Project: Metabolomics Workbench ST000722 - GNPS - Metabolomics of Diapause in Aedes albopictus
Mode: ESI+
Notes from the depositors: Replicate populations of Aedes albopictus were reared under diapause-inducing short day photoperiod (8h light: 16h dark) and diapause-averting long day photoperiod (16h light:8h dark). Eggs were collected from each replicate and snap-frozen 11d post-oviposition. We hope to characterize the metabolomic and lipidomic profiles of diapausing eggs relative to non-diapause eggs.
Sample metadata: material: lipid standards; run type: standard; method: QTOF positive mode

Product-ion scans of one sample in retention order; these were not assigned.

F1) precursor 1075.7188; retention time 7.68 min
INTENSE (> 50 %) | 1075.707, 685.432
MODERATE (15–50 %) | 1041.259
FAINT (≤ 15 %) | 431.085, 413.264, 373.098, 371.100, 357.069, 356.071, 355.071

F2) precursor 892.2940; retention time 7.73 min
INTENSE (> 50 %) | 892.294
MODERATE (15–50 %) | 815.215, 355.069
FAINT (≤ 15 %) | 577.122, 503.106, 445.119, 429.087, 371.100, 341.017, 281.050

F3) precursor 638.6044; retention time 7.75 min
INTENSE (> 50 %) | 638.609
FAINT (≤ 15 %) | 589.572, 311.291, 283.264, 59.062

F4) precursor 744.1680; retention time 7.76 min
INTENSE (> 50 %) | 744.162
MODERATE (15–50 %) | 489.052, 355.073
FAINT (≤ 15 %) | 727.140, 711.110, 534.967, 429.083, 400.982, 281.049, 221.085

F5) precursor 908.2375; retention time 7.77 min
INTENSE (> 50 %) | 908.236
MODERATE (15–50 %) | 445.120, 429.089, 371.101, 355.070
FAINT (≤ 15 %) | 519.138, 341.018, 297.082, 281.051, 266.999

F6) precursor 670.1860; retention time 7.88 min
INTENSE (> 50 %) | 670.187
MODERATE (15–50 %) | 429.088
FAINT (≤ 15 %) | 415.047, 355.072, 341.038, 341.015, 281.048, 225.054, 221.089, 221.078

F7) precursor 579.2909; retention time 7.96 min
INTENSE (> 50 %) | 301.140
MODERATE (15–50 %) | 579.291

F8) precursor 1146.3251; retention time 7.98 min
INTENSE (> 50 %) | 1146.319
MODERATE (15–50 %) | 1111.284, 445.119, 429.087, 371.100, 355.069
FAINT (≤ 15 %) | 519.136, 503.106, 341.017, 281.050

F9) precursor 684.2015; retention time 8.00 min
INTENSE (> 50 %) | 684.199, 429.087
MODERATE (15–50 %) | 355.069, 341.017, 221.084
FAINT (≤ 15 %) | 400.984, 281.051, 266.999, 207.032, 147.065

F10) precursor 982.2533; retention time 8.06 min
INTENSE (> 50 %) | 982.248
MODERATE (15–50 %) | 371.101
FAINT (≤ 15 %) | 519.139, 503.104, 445.120, 429.088, 355.071, 341.017, 281.051, 267.001

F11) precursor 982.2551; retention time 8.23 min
INTENSE (> 50 %) | 982.253
MODERATE (15–50 %) | 445.119, 429.088, 371.101, 355.070
FAINT (≤ 15 %) | 519.137, 503.106, 341.018, 297.081, 281.051

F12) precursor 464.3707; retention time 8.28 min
INTENSE (> 50 %) | 464.373, 74.098
MODERATE (15–50 %) | 447.113
FAINT (≤ 15 %) | 447.345, 431.091, 429.091, 343.015, 223.062, 207.029, 88.115

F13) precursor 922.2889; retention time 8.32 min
INTENSE (> 50 %) | 922.288
MODERATE (15–50 %) | 371.101, 355.069
FAINT (≤ 15 %) | 827.151, 503.102, 445.120, 429.084, 341.014, 281.050, 266.997

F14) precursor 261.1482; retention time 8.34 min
INTENSE (> 50 %) | 160.009, 98.975
MODERATE (15–50 %) | 201.019, 159.039, 159.027, 158.989, 139.998, 131.088, 99.978
FAINT (≤ 15 %) | 124.081

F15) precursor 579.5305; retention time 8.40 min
INTENSE (> 50 %) | 579.532, 301.140

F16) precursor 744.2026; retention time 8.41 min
INTENSE (> 50 %) | 744.205
FAINT (≤ 15 %) | 503.104, 429.090, 415.036, 355.071, 341.021, 326.970, 295.104, 281.051, 221.085

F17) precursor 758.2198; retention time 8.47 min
INTENSE (> 50 %) | 758.218
MODERATE (15–50 %) | 503.106, 429.088, 281.050
FAINT (≤ 15 %) | 415.035, 355.069, 341.017, 221.083, 207.031, 147.065

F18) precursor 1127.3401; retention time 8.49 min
INTENSE (> 50 %) | 1127.338
FAINT (≤ 15 %) | 1109.244, 1067.675, 1067.650, 1067.497, 1067.396, 356.066, 355.087, 355.062, 88.114

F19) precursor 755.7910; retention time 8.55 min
INTENSE (> 50 %) | 481.383, 468.381, 454.362
MODERATE (15–50 %) | 719.778, 670.540, 566.503, 552.491, 482.406, 482.372, 468.359

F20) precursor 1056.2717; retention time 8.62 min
INTENSE (> 50 %) | 1056.274
MODERATE (15–50 %) | 445.119, 371.101
FAINT (≤ 15 %) | 519.138, 503.107, 429.088, 355.070, 341.018, 281.051, 266.998

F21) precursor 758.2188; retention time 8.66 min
INTENSE (> 50 %) | 758.220
MODERATE (15–50 %) | 281.050
FAINT (≤ 15 %) | 503.104, 429.087, 415.034, 355.069, 341.018, 221.083, 207.031, 147.065

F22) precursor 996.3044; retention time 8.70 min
INTENSE (> 50 %) | 996.307
MODERATE (15–50 %) | 371.101
FAINT (≤ 15 %) | 913.497, 519.135, 503.104, 445.119, 429.087, 355.068, 341.018, 281.052

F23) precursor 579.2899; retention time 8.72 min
INTENSE (> 50 %) | 301.141
MODERATE (15–50 %) | 579.292

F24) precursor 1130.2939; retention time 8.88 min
INTENSE (> 50 %) | 1130.292
MODERATE (15–50 %) | 371.100
FAINT (≤ 15 %) | 519.135, 503.106, 445.119, 429.087, 355.069, 341.017, 281.051, 266.999

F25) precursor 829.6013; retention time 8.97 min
INTENSE (> 50 %) | 829.592, 764.513
FAINT (≤ 15 %) | 734.497

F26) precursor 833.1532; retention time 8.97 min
INTENSE (> 50 %) | 356.071, 355.070
MODERATE (15–50 %) | 504.108, 503.106, 430.089, 429.089, 341.018, 282.051, 281.051, 221.084

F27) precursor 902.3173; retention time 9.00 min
INTENSE (> 50 %) | 902.313
MODERATE (15–50 %) | 885.370, 88.113
FAINT (≤ 15 %) | 885.331, 88.079, 86.072

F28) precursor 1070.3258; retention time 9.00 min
INTENSE (> 50 %) | 1070.331
FAINT (≤ 15 %) | 593.162, 503.113, 445.117, 429.085, 371.100, 355.072, 341.016, 281.050, 266.995

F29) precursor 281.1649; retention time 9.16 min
INTENSE (> 50 %) | 151.028, 150.026, 149.023
MODERATE (15–50 %) | 281.165, 207.091
FAINT (≤ 15 %) | 206.090

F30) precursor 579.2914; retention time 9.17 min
INTENSE (> 50 %) | 301.141
MODERATE (15–50 %) | 579.293
